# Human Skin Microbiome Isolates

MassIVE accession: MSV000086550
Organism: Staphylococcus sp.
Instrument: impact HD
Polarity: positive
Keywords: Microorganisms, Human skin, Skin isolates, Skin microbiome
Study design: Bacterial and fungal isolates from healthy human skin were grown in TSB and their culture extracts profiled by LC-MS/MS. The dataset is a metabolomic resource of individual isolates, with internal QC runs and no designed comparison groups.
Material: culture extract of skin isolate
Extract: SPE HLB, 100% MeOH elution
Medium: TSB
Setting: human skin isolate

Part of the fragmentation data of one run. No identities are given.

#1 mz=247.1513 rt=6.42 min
m/z | intensità (%)
70.0295 | 4
83.0268 | 6
98.0294 | 4
103.0235 | 3
107.0300 | 11
120.0523 | 13
124.0594 | 100
125.0595 | 4
148.0626 | 21
154.0505 | 7
165.0888 | 11
189.0902 | 3

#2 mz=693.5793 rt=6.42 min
m/z | intensità (%)
115.0581 | 100
116.0429 | 16
137.0436 | 25
311.2845 | 70
359.2944 | 19
377.3091 | 59
378.2980 | 28
379.3010 | 18
395.3178 | 44
396.3185 | 16
523.4688 | 63
524.4713 | 24
690.5502 | 40
693.5801 | 49

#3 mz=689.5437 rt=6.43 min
m/z | intensità (%)
115.0583 | 85
116.0420 | 11
137.0428 | 75
359.3025 | 14
373.2745 | 8
377.3078 | 50
378.2925 | 19
391.2857 | 20
395.3153 | 37
396.3238 | 11
551.5034 | 11
575.4684 | 18
686.4340 | 9
689.5471 | 100

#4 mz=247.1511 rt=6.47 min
m/z | intensità (%)
70.0305 | 3
83.0270 | 8
98.0282 | 4
107.0316 | 13
120.0536 | 10
124.0594 | 100
148.0625 | 31
149.0683 | 4
154.0513 | 10
165.0911 | 17
245.1127 | 3

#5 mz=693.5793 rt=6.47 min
m/z | intensità (%)
70.0297 | 12
115.0580 | 100
137.0425 | 19
159.0538 | 12
311.2828 | 69
312.2878 | 14
377.3075 | 68
378.2965 | 48
395.3179 | 53
396.3210 | 20
523.4710 | 42
524.4716 | 24
690.5468 | 36
693.5813 | 46

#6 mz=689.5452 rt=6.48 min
m/z | intensità (%)
115.0574 | 81
116.0428 | 18
137.0427 | 71
159.0513 | 12
359.3035 | 13
377.3098 | 68
378.2956 | 24
391.2873 | 26
395.3183 | 35
396.3184 | 13
551.5092 | 17
552.5006 | 13
575.4605 | 33
689.5435 | 100

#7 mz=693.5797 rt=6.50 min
m/z | intensità (%)
115.0585 | 100
116.0427 | 19
137.0428 | 13
311.2830 | 74
312.2875 | 11
359.2943 | 12
377.3063 | 49
378.2975 | 47
395.3184 | 55
396.3203 | 13
523.4667 | 41
551.5029 | 13
690.5460 | 27
693.5767 | 60

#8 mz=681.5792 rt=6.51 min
m/z | intensità (%)
70.0284 | 8
115.0584 | 100
116.0437 | 13
237.2042 | 10
297.2665 | 9
311.2819 | 20
333.2852 | 10
351.2911 | 52
352.2762 | 35
353.2737 | 8
369.3031 | 60
370.3049 | 8
537.4830 | 10
681.5789 | 67

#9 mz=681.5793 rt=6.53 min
m/z | intensità (%)
115.0578 | 100
116.0441 | 12
159.0532 | 7
283.2481 | 9
297.2664 | 8
311.2838 | 16
333.2780 | 12
351.2913 | 52
352.2813 | 27
353.2755 | 9
367.2825 | 9
369.3036 | 52
370.3052 | 10
681.5795 | 47

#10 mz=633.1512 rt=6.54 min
m/z | intensità (%)
223.0447 | 23
224.0466 | 7
225.0260 | 11
284.9992 | 12
286.9968 | 9
299.0475 | 12
300.0501 | 10
301.0478 | 11
355.0617 | 13
356.0603 | 14
357.0605 | 33
358.0604 | 8
361.0170 | 11
633.1502 | 100

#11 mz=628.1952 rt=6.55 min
m/z | intensità (%)
223.0458 | 52
224.0468 | 18
225.0265 | 31
266.9844 | 12
281.0376 | 16
284.9972 | 57
299.0501 | 54
300.0496 | 15
355.0607 | 100
356.0610 | 47
357.0584 | 28
359.0189 | 28
360.0206 | 11
371.0948 | 15

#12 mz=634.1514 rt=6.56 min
m/z | intensità (%)
115.0587 | 7
223.0459 | 14
224.0466 | 9
226.0417 | 6
284.9994 | 7
285.9965 | 7
299.0497 | 8
301.0489 | 10
356.0606 | 11
357.0575 | 24
358.0618 | 11
359.0607 | 7
362.0165 | 6
634.1510 | 100

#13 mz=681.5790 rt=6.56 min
m/z | intensità (%)
115.0578 | 100
116.0415 | 17
116.0624 | 11
297.2666 | 9
311.2829 | 15
333.2814 | 8
349.2769 | 8
351.2919 | 52
352.2780 | 32
353.2758 | 9
369.3048 | 44
370.3050 | 10
537.4839 | 7
681.5768 | 42

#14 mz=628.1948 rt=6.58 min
m/z | intensità (%)
223.0466 | 44
224.0476 | 12
225.0248 | 31
266.9845 | 11
281.0376 | 13
284.9968 | 45
285.9976 | 11
299.0488 | 62
355.0600 | 100
356.0613 | 37
357.0574 | 22
359.0197 | 24
371.0923 | 17
625.0360 | 12

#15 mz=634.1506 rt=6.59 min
m/z | intensità (%)
223.0466 | 10
224.0434 | 12
226.0225 | 7
227.0244 | 7
285.9931 | 9
300.0519 | 9
301.0484 | 13
302.0530 | 7
356.0642 | 16
357.0558 | 16
358.0610 | 20
359.0580 | 9
361.0131 | 9
634.1537 | 100

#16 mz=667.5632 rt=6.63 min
m/z | intensità (%)
115.0582 | 100
116.0426 | 18
116.0608 | 7
133.0710 | 8
159.0533 | 8
283.2502 | 12
311.2841 | 11
333.2794 | 14
351.2913 | 46
352.2802 | 34
353.2786 | 9
369.3025 | 41
370.3043 | 8
667.5627 | 43

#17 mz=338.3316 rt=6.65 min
m/z | intensità (%)
88.0441 | 7
97.0695 | 6
109.0714 | 5
134.0712 | 16
256.2484 | 100
257.2557 | 11
258.2557 | 7
336.1766 | 7
338.3316 | 22

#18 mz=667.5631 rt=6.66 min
m/z | intensità (%)
70.0304 | 8
115.0582 | 100
116.0427 | 21
159.0539 | 10
237.2053 | 9
283.2491 | 12
311.2838 | 14
333.2798 | 17
351.2920 | 61
352.2793 | 30
353.2788 | 9
369.3028 | 40
370.3069 | 11
667.5628 | 47

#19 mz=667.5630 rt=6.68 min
m/z | intensità (%)
70.0298 | 8
115.0582 | 100
116.0421 | 16
116.0603 | 7
159.0530 | 8
283.2505 | 13
311.2828 | 14
333.2787 | 14
351.2914 | 48
352.2779 | 34
353.2790 | 9
369.3027 | 42
370.3056 | 9
667.5624 | 40

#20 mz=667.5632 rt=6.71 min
m/z | intensità (%)
70.0296 | 7
115.0582 | 100
116.0421 | 13
133.0711 | 8
159.0531 | 9
283.2502 | 14
311.2836 | 13
333.2803 | 14
351.2912 | 48
352.2792 | 29
353.2806 | 10
369.3028 | 40
370.3073 | 13
667.5619 | 42

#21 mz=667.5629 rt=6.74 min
m/z | intensità (%)
70.0300 | 8
115.0582 | 100
116.0425 | 13
133.0707 | 8
159.0523 | 8
283.2495 | 13
311.2836 | 11
333.2808 | 12
351.2916 | 55
352.2775 | 30
353.2826 | 6
369.3027 | 46
370.3060 | 13
667.5624 | 43

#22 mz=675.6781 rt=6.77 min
m/z | intensità (%)
83.0523 | 5
97.0705 | 7
109.0720 | 6
114.0632 | 5
121.0734 | 5
135.0902 | 8
149.1079 | 6
156.1151 | 5
163.1258 | 5
303.2929 | 17
321.3049 | 28
322.3082 | 8
338.3317 | 100
339.3350 | 28

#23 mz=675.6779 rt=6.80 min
m/z | intensità (%)
111.0870 | 9
115.0579 | 19
135.0914 | 10
149.1092 | 15
226.2001 | 7
240.2174 | 12
303.2919 | 16
321.3044 | 27
322.3078 | 9
338.3308 | 100
339.3343 | 20
351.2893 | 8
537.4910 | 7
673.5543 | 12

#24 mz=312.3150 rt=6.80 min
m/z | intensità (%)
83.0524 | 3
88.0437 | 13
102.0608 | 5
114.0669 | 3
116.0794 | 5
117.0846 | 2
172.1493 | 2
312.3138 | 100

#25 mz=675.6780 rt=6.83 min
m/z | intensità (%)
97.0700 | 9
109.0739 | 6
111.0883 | 7
115.0577 | 7
135.0898 | 6
149.1084 | 6
156.1138 | 6
163.1241 | 6
303.2919 | 20
304.2946 | 9
321.3035 | 25
322.3072 | 7
338.3311 | 100
339.3347 | 28

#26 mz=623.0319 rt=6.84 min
m/z | intensità (%)
289.9306 | 8
331.9443 | 13
351.9514 | 10
393.9630 | 25
413.9709 | 17
415.9662 | 16
455.9828 | 25
457.9792 | 7
475.9900 | 24
477.9857 | 39
540.0042 | 100
541.0070 | 10
558.0145 | 36
623.0317 | 87

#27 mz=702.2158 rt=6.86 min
m/z | intensità (%)
223.0468 | 69
225.0258 | 25
281.0373 | 20
284.9972 | 45
299.0495 | 69
300.0508 | 23
355.0596 | 100
356.0619 | 53
357.0598 | 33
359.0196 | 52
360.0208 | 21
371.0924 | 28
372.0913 | 18
429.0820 | 31

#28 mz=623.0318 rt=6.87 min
m/z | intensità (%)
289.9298 | 9
331.9438 | 14
351.9513 | 10
393.9645 | 25
413.9708 | 16
415.9666 | 14
455.9826 | 22
457.9783 | 7
475.9892 | 25
477.9856 | 41
540.0040 | 100
541.0068 | 9
558.0148 | 32
623.0314 | 85

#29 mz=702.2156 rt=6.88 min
m/z | intensità (%)
223.0460 | 45
225.0271 | 17
284.9965 | 33
299.0504 | 57
300.0516 | 13
341.0086 | 15
355.0603 | 100
356.0608 | 41
357.0585 | 24
359.0180 | 48
360.0210 | 15
371.0922 | 20
429.0824 | 24
430.0830 | 13

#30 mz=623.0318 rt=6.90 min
m/z | intensità (%)
289.9297 | 8
331.9441 | 13
351.9509 | 10
393.9637 | 24
413.9695 | 14
415.9655 | 13
455.9827 | 20
457.9789 | 7
475.9899 | 22
477.9854 | 38
540.0039 | 100
541.0046 | 10
558.0142 | 35
623.0313 | 84

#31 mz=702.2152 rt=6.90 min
m/z | intensità (%)
223.0465 | 41
225.0252 | 25
281.0383 | 15
284.9955 | 33
299.0490 | 53
300.0533 | 16
341.0084 | 15
355.0604 | 100
356.0612 | 34
357.0583 | 22
359.0209 | 49
360.0203 | 17
371.0937 | 19
429.0829 | 21

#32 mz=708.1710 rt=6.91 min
m/z | intensità (%)
223.0468 | 6
225.0424 | 8
286.9937 | 8
355.0601 | 8
356.0605 | 14
357.0592 | 19
358.0584 | 12
359.0237 | 7
359.0566 | 7
361.0176 | 13
495.2625 | 8
537.4866 | 15
551.3232 | 9
708.1711 | 100

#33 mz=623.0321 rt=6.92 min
m/z | intensità (%)
289.9304 | 8
331.9437 | 13
351.9509 | 11
393.9629 | 24
413.9709 | 15
415.9664 | 14
455.9828 | 22
457.9770 | 7
475.9902 | 24
477.9848 | 40
540.0038 | 100
541.0067 | 10
558.0155 | 35
623.0320 | 83

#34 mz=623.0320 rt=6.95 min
m/z | intensità (%)
289.9301 | 9
331.9441 | 12
351.9507 | 10
393.9640 | 23
413.9706 | 15
415.9654 | 15
455.9832 | 20
457.9804 | 7
475.9883 | 24
477.9855 | 37
540.0040 | 100
541.0070 | 9
558.0154 | 33
623.0318 | 82

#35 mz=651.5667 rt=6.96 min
m/z | intensità (%)
70.0305 | 11
115.0582 | 100
116.0416 | 16
237.2078 | 12
283.2500 | 10
333.2770 | 18
334.2873 | 12
351.2921 | 58
352.2892 | 21
369.3018 | 44
370.3017 | 11
387.3140 | 10
551.5012 | 12
651.5714 | 29

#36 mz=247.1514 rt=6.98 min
m/z | intensità (%)
65.9969 | 2
70.0312 | 3
83.0285 | 5
107.0310 | 8
120.0543 | 5
124.0597 | 100
125.0647 | 2
148.0627 | 24
153.0444 | 1
154.0501 | 7
165.0904 | 10
189.0934 | 4

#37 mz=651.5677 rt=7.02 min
m/z | intensità (%)
115.0586 | 100
116.0451 | 14
133.0735 | 8
237.2037 | 12
333.2821 | 16
351.2916 | 54
352.2901 | 22
369.3028 | 53
370.3070 | 12
387.3130 | 13
397.3322 | 11
398.3396 | 9
551.4965 | 16
651.5668 | 55

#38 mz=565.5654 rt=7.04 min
m/z | intensità (%)
281.2794 | 17
282.2667 | 100
283.2704 | 25
284.2767 | 3
299.2938 | 15
300.2939 | 4
309.3130 | 10
310.2992 | 94
311.3021 | 28
312.3072 | 3
327.3275 | 15
328.3279 | 4
565.5679 | 3

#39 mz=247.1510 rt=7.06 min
m/z | intensità (%)
83.0274 | 4
98.0291 | 4
107.0303 | 5
120.0529 | 13
124.0596 | 100
125.0630 | 5
148.0624 | 23
149.0654 | 2
154.0503 | 5
165.0896 | 7
189.0904 | 2

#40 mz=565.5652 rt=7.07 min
m/z | intensità (%)
281.2828 | 15
282.2666 | 93
283.2694 | 21
284.2775 | 3
299.2929 | 14
300.2997 | 3
309.3150 | 16
310.2992 | 100
311.3011 | 16
312.3080 | 2
327.3259 | 22
328.3287 | 3
565.5568 | 4

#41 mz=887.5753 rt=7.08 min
m/z | intensità (%)
194.9852 | 1
299.2448 | 2
300.2511 | 1
347.0806 | 1
365.1028 | 1
524.4746 | 1
525.4760 | 1
645.3489 | 13
646.3467 | 3
647.3517 | 1
887.5743 | 100

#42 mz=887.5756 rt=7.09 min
m/z | intensità (%)
299.2487 | 2
300.2496 | 1
347.0892 | 1
365.0962 | 1
405.1297 | 1
523.4659 | 1
524.4678 | 1
645.3492 | 13
646.3520 | 3
647.3531 | 1
887.5743 | 100

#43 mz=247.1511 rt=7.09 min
m/z | intensità (%)
83.0271 | 2
98.0274 | 3
103.0247 | 3
107.0315 | 7
120.0536 | 7
121.0560 | 2
124.0597 | 100
125.0634 | 8
148.0624 | 32
153.0401 | 2
154.0502 | 4
165.0899 | 13
172.0892 | 2
189.0913 | 4

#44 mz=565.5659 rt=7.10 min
m/z | intensità (%)
281.2813 | 15
282.2668 | 94
283.2693 | 22
284.2780 | 1
298.1746 | 1
299.2929 | 15
300.2950 | 4
309.3121 | 13
310.2990 | 100
311.3028 | 29
312.3092 | 2
327.3271 | 22
328.3279 | 4
565.5614 | 3

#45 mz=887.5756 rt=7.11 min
m/z | intensità (%)
109.0704 | 1
127.0113 | 1
194.9850 | 1
299.2476 | 4
300.2474 | 1
523.4739 | 1
645.3477 | 13
646.3547 | 4
647.3704 | 1
887.5756 | 100

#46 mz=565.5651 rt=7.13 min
m/z | intensità (%)
281.2806 | 14
282.2661 | 100
283.2709 | 15
284.2738 | 3
299.2928 | 17
300.2972 | 4
309.3152 | 17
310.2994 | 96
311.3017 | 22
312.3069 | 3
327.3264 | 22
328.3304 | 6
565.5678 | 3

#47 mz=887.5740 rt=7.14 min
m/z | intensità (%)
194.9823 | 2
299.2451 | 3
645.3445 | 11
646.3471 | 2
887.5753 | 100

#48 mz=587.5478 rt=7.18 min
m/z | intensità (%)
310.3077 | 1
393.9601 | 1
419.1123 | 2
455.9862 | 1
475.1744 | 3
475.9922 | 1
476.1795 | 1
494.0042 | 1
531.2426 | 4
532.2535 | 1
558.0165 | 8
558.9948 | 1
586.0417 | 3
587.5476 | 100

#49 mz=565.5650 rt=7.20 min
m/z | intensità (%)
281.2818 | 13
282.2663 | 96
283.2693 | 22
284.2755 | 3
299.2933 | 19
300.2967 | 5
309.3155 | 16
310.2993 | 100
311.3020 | 24
312.3077 | 3
327.3261 | 16
328.3291 | 5
565.5630 | 4

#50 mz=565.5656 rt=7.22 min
m/z | intensità (%)
281.2818 | 18
282.2663 | 97
283.2703 | 22
284.2750 | 2
299.2939 | 15
300.2973 | 4
309.3157 | 14
310.2994 | 100
311.3018 | 24
312.3097 | 2
327.3267 | 13
328.3315 | 3
565.5638 | 3

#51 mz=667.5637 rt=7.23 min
m/z | intensità (%)
115.0583 | 100
116.0430 | 20
283.2495 | 18
311.2823 | 20
351.2902 | 54
352.2792 | 36
369.3038 | 48
440.2025 | 20
495.2623 | 26
496.2654 | 62
497.2662 | 15
552.3286 | 37
608.3983 | 16
667.5621 | 48

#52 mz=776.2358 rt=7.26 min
m/z | intensità (%)
167.0337 | 13
223.0462 | 34
225.0255 | 14
281.0378 | 13
284.9968 | 28
299.0494 | 55
300.0499 | 12
355.0602 | 100
356.0607 | 38
357.0591 | 22
359.0199 | 51
360.0206 | 14
371.0925 | 24
429.0833 | 19

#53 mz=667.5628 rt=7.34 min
m/z | intensità (%)
115.0581 | 100
116.0427 | 14
283.2498 | 23
311.2831 | 15
351.2917 | 51
352.2774 | 34
369.3021 | 48
439.1978 | 13
440.2024 | 16
495.2628 | 19
496.2672 | 46
552.3290 | 28
608.3942 | 14
667.5617 | 41

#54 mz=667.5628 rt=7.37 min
m/z | intensità (%)
115.0582 | 100
283.2504 | 24
311.2830 | 23
333.2810 | 13
351.2920 | 58
352.2781 | 45
369.3029 | 42
370.3063 | 13
440.2028 | 22
495.2634 | 25
496.2654 | 54
497.2681 | 14
552.3288 | 30
667.5627 | 44

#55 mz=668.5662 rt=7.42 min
m/z | intensità (%)
70.0295 | 9
115.0584 | 100
116.0421 | 23
283.2508 | 26
311.2835 | 24
312.2865 | 7
333.2800 | 18
351.2904 | 58
352.2774 | 36
353.2845 | 7
369.3024 | 50
496.2639 | 10
497.2709 | 14
668.5654 | 14

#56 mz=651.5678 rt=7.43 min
m/z | intensità (%)
115.0578 | 74
133.0722 | 12
283.2526 | 23
333.2789 | 12
348.1659 | 15
351.2916 | 49
352.2789 | 22
369.3015 | 62
370.3136 | 14
387.3156 | 15
397.3334 | 12
648.4609 | 100
649.4648 | 32
651.5652 | 37

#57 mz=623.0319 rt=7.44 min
m/z | intensità (%)
289.9307 | 8
331.9436 | 12
351.9518 | 10
393.9647 | 25
413.9712 | 14
415.9659 | 12
455.9826 | 22
457.9788 | 7
475.9901 | 24
477.9851 | 37
540.0041 | 100
541.0043 | 9
558.0153 | 32
623.0317 | 78

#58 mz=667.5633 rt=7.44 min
m/z | intensità (%)
115.0583 | 100
116.0434 | 17
283.2509 | 37
311.2827 | 29
333.2789 | 19
351.2918 | 55
352.2774 | 40
369.3015 | 41
439.2000 | 13
440.2016 | 14
495.2659 | 15
496.2676 | 33
552.3285 | 16
667.5636 | 49

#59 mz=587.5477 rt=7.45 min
m/z | intensità (%)
413.9820 | 1
455.9768 | 1
475.9821 | 2
494.0097 | 1
558.0120 | 13
559.0177 | 2
585.2769 | 1
587.5481 | 100

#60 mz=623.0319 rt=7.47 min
m/z | intensità (%)
289.9299 | 7
331.9428 | 13
351.9519 | 9
393.9635 | 24
413.9706 | 16
415.9664 | 14
455.9835 | 19
457.9784 | 7
475.9890 | 22
477.9848 | 39
540.0046 | 100
541.0062 | 10
558.0157 | 32
623.0319 | 86

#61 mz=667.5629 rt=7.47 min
m/z | intensità (%)
115.0583 | 100
116.0427 | 19
159.0532 | 11
283.2505 | 30
311.2833 | 31
333.2790 | 11
351.2914 | 71
352.2803 | 36
353.2798 | 13
369.3021 | 49
370.3076 | 10
439.1987 | 10
496.2694 | 17
667.5645 | 47

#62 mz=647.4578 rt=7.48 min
m/z | intensità (%)
115.0576 | 21
133.0729 | 5
147.0938 | 6
291.0998 | 12
347.1697 | 12
348.1709 | 6
351.2901 | 11
352.2791 | 4
369.3042 | 5
441.2885 | 13
442.2867 | 8
591.4034 | 4
592.3993 | 5
647.4608 | 100

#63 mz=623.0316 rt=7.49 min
m/z | intensità (%)
289.9308 | 9
331.9436 | 12
351.9503 | 9
393.9631 | 27
413.9702 | 14
415.9662 | 15
455.9821 | 20
457.9770 | 7
475.9892 | 25
477.9855 | 37
540.0037 | 100
541.0067 | 10
558.0139 | 34
623.0313 | 90

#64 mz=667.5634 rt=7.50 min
m/z | intensità (%)
115.0581 | 100
116.0424 | 21
116.0613 | 8
159.0560 | 9
283.2495 | 33
311.2827 | 28
333.2770 | 16
351.2916 | 65
352.2771 | 32
353.2762 | 11
369.3035 | 42
387.3148 | 8
496.2647 | 9
667.5609 | 50

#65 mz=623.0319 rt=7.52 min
m/z | intensità (%)
289.9310 | 8
331.9435 | 14
351.9517 | 8
393.9635 | 26
413.9714 | 17
415.9647 | 14
455.9832 | 20
457.9775 | 6
475.9907 | 24
477.9855 | 40
540.0038 | 100
541.0065 | 10
558.0149 | 32
623.0322 | 85

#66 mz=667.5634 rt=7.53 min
m/z | intensità (%)
70.0307 | 10
115.0579 | 100
116.0424 | 12
116.0616 | 12
159.0518 | 15
283.2502 | 27
311.2830 | 34
333.2781 | 15
351.2915 | 71
352.2812 | 30
369.3026 | 39
370.3029 | 16
387.3108 | 10
667.5596 | 43

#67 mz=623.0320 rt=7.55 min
m/z | intensità (%)
289.9305 | 8
331.9428 | 12
351.9501 | 10
393.9634 | 25
413.9714 | 16
415.9668 | 14
455.9828 | 23
457.9786 | 6
475.9897 | 23
477.9857 | 39
540.0039 | 100
541.0061 | 8
558.0148 | 32
623.0316 | 83

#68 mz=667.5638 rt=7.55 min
m/z | intensità (%)
70.0298 | 9
115.0581 | 100
116.0428 | 15
116.0602 | 10
133.0720 | 12
283.2502 | 30
311.2815 | 31
333.2799 | 15
351.2917 | 46
352.2782 | 37
369.3028 | 49
370.3042 | 9
387.3155 | 8
667.5639 | 34

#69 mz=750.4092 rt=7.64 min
m/z | intensità (%)
124.0607 | 1
194.9852 | 1
653.3269 | 1
693.3476 | 2
694.3474 | 1
709.3825 | 100
710.3860 | 54
711.3828 | 59
712.3823 | 22
713.3882 | 3
750.4087 | 2

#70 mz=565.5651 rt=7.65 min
m/z | intensità (%)
190.8808 | 3
281.2821 | 14
282.2657 | 70
283.2681 | 25
284.2755 | 5
299.2925 | 20
300.2929 | 4
309.3171 | 9
310.2997 | 100
311.3030 | 26
312.3055 | 6
327.3290 | 15
563.3782 | 6
565.5691 | 6

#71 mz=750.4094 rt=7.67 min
m/z | intensità (%)
124.0593 | 2
569.3137 | 1
693.3466 | 2
695.3486 | 1
709.3829 | 100
710.3865 | 46
711.3808 | 48
712.3860 | 19
713.3942 | 4
750.4069 | 2

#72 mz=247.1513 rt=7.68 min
m/z | intensità (%)
70.0286 | 2
83.0277 | 6
91.0216 | 2
98.0283 | 3
107.0309 | 11
120.0538 | 6
124.0599 | 100
125.0626 | 5
148.0616 | 24
149.0635 | 3
154.0477 | 5
165.0905 | 9
245.1096 | 2

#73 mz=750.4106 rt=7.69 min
m/z | intensità (%)
124.0596 | 2
693.3457 | 2
695.3514 | 3
696.3435 | 1
709.3824 | 100
710.3856 | 52
711.3823 | 60
712.3845 | 23
713.3901 | 5
750.4045 | 2

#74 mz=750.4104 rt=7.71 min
m/z | intensità (%)
124.0600 | 5
194.9846 | 1
513.2512 | 2
569.3205 | 1
653.3190 | 1
693.3527 | 4
694.3571 | 2
695.3539 | 2
709.3817 | 100
710.3839 | 53
711.3819 | 52
712.3843 | 21
713.3893 | 5
750.4074 | 1

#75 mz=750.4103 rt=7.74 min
m/z | intensità (%)
124.0593 | 6
513.2598 | 1
569.3198 | 1
693.3472 | 2
694.3605 | 1
695.3513 | 1
709.3835 | 100
710.3860 | 50
711.3823 | 58
711.5268 | 1
712.3837 | 23
713.3876 | 6
750.4143 | 1

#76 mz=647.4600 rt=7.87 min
m/z | intensità (%)
115.0583 | 4
147.0919 | 9
189.1433 | 3
291.1011 | 8
347.1677 | 19
348.1680 | 4
351.2877 | 3
385.2197 | 3
403.2337 | 3
441.2862 | 21
442.2893 | 9
591.4027 | 3
608.4168 | 5
647.4590 | 100

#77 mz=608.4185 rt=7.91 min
m/z | intensità (%)
437.1788 | 4
605.4014 | 3
608.4204 | 100

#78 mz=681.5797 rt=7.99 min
m/z | intensità (%)
70.0285 | 16
115.0574 | 100
116.0448 | 15
133.0698 | 15
237.2027 | 12
283.2507 | 13
311.2821 | 23
333.2823 | 19
351.2920 | 38
352.2781 | 54
369.3055 | 86
370.3027 | 34
679.4299 | 13
681.5790 | 79

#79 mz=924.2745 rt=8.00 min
m/z | intensità (%)
223.0470 | 15
284.9982 | 16
299.0503 | 31
355.0608 | 100
356.0595 | 35
357.0586 | 21
359.0194 | 38
360.0217 | 11
371.0926 | 34
372.0932 | 18
373.0894 | 10
429.0808 | 28
430.0828 | 11
431.0836 | 10

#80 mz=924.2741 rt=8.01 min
m/z | intensità (%)
223.0466 | 22
284.9967 | 17
299.0508 | 31
355.0610 | 100
356.0615 | 42
357.0584 | 27
359.0194 | 34
360.0196 | 13
371.0919 | 50
372.0922 | 20
429.0814 | 34
430.0836 | 16
431.0814 | 14
445.1155 | 15

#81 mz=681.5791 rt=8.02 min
m/z | intensità (%)
115.0585 | 100
116.0433 | 12
297.2654 | 10
311.2875 | 19
333.2809 | 17
351.2924 | 45
352.2797 | 35
353.2812 | 10
369.3029 | 38
370.3045 | 13
495.2615 | 8
663.4471 | 7
679.4427 | 15
681.5762 | 48

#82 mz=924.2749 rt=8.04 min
m/z | intensità (%)
223.0453 | 21
284.9966 | 20
299.0496 | 41
300.0511 | 12
355.0608 | 100
356.0614 | 38
357.0580 | 12
359.0181 | 35
360.0189 | 14
371.0909 | 35
372.0927 | 16
429.0829 | 33
430.0888 | 12
431.0788 | 13

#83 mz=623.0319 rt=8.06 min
m/z | intensità (%)
289.9312 | 6
331.9443 | 13
351.9514 | 8
353.9474 | 5
393.9630 | 25
413.9690 | 15
415.9676 | 14
455.9829 | 24
475.9898 | 26
477.9849 | 38
540.0036 | 100
541.0054 | 9
558.0152 | 31
623.0314 | 75

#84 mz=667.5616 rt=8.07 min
m/z | intensità (%)
115.0582 | 100
116.0410 | 12
283.2496 | 84
284.2535 | 14
311.2824 | 92
312.2873 | 14
333.2772 | 12
351.2913 | 51
352.2780 | 23
369.3040 | 38
370.3100 | 20
387.3141 | 10
665.3608 | 11
667.5626 | 31

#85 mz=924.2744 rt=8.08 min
m/z | intensità (%)
223.0459 | 17
284.9972 | 15
299.0506 | 30
300.0507 | 13
355.0600 | 100
356.0636 | 25
357.0563 | 20
359.0208 | 37
360.0201 | 18
371.0925 | 39
372.0917 | 13
373.0883 | 13
429.0836 | 33
430.0824 | 20

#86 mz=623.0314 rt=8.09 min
m/z | intensità (%)
289.9312 | 7
331.9435 | 12
351.9501 | 9
393.9632 | 27
413.9716 | 15
415.9660 | 14
455.9816 | 21
457.9803 | 7
475.9891 | 24
477.9851 | 39
540.0034 | 100
541.0079 | 10
558.0156 | 33
623.0322 | 84

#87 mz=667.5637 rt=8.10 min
m/z | intensità (%)
115.0584 | 90
116.0424 | 21
116.0621 | 15
159.0557 | 11
283.2501 | 93
284.2519 | 20
311.2814 | 100
312.2897 | 25
351.2933 | 45
352.2813 | 36
353.2848 | 11
369.3045 | 40
370.3039 | 10
667.5668 | 35

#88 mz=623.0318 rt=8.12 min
m/z | intensità (%)
289.9302 | 9
331.9437 | 14
351.9499 | 9
393.9640 | 27
413.9707 | 15
415.9665 | 15
455.9832 | 20
457.9791 | 7
475.9890 | 25
477.9851 | 39
540.0036 | 100
541.0035 | 9
558.0169 | 35
623.0316 | 93

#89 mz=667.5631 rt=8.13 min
m/z | intensità (%)
115.0587 | 100
116.0434 | 11
283.2508 | 99
284.2560 | 20
311.2829 | 100
312.2866 | 21
333.2828 | 17
351.2913 | 48
352.2755 | 41
353.2782 | 10
369.3039 | 36
370.3072 | 12
551.5013 | 9
667.5633 | 49

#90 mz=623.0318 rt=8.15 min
m/z | intensità (%)
269.9229 | 8
289.9308 | 9
331.9438 | 14
351.9506 | 10
393.9634 | 27
413.9715 | 14
415.9668 | 16
455.9815 | 21
475.9895 | 24
477.9862 | 37
540.0042 | 100
541.0082 | 9
558.0157 | 33
623.0320 | 86

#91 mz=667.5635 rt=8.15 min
m/z | intensità (%)
70.0286 | 10
115.0585 | 98
116.0413 | 13
283.2507 | 100
284.2506 | 26
311.2829 | 99
312.2871 | 23
333.2780 | 14
351.2909 | 60
352.2772 | 35
353.2776 | 12
369.3021 | 44
370.3085 | 17
667.5607 | 41
